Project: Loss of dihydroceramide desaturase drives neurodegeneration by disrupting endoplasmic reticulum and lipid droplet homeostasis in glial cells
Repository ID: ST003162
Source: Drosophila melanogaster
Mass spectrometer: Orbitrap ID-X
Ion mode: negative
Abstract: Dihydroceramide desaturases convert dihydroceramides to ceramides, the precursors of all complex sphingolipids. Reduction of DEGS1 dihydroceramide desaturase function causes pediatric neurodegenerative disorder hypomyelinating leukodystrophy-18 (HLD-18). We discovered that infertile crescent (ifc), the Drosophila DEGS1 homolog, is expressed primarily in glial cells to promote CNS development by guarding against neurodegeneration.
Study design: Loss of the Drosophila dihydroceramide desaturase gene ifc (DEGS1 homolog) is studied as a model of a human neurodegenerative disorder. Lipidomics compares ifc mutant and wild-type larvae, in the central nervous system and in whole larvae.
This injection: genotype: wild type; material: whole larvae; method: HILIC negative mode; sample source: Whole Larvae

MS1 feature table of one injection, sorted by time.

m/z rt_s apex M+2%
88.558 53 6.5e4 -
202.100 53 1.5e5 -
202.091 53 1.5e5 -
163.076 53 1.4e5 -
294.207 53 7.4e4 -
567.289 53 7.4e4 -
290.117 53 6.1e4 -
185.155 54 1.9e5 -
202.089 54 1.8e5 -
254.104 54 1.5e5 -
697.465 54 1.1e5 -
268.119 54 1.1e5 -
669.436 54 1.0e5 -
112.986 54 9.9e4 -
102.056 54 9.8e4 -
155.108 54 6.0e4 -
368.244 54 1.9e5 -
181.160 54 1.1e5 -
806.494 54 8.9e4 -
177.115 54 7.0e4 -
270.208 54 6.9e4 -
177.621 54 5.7e4 -
285.271 54 5.5e4 -
145.087 54 5.4e4 -
178.114 54 5.2e4 -
309.231 54 4.6e4 -
201.071 55 1.5e5 -
182.046 55 1.1e5 -
279.164 55 6.3e4 -
277.156 55 4.2e4 -
312.182 55 1.4e5 -
330.134 55 1.1e5 -
260.639 55 5.3e4 -
141.092 56 8.7e4 -
215.165 56 6.4e4 -
141.021 56 6.3e4 -
155.002 56 4.6e4 -
114.936 56 3.4e4 -
331.142 56 5.5e4 -
571.290 56 1.8e5 -
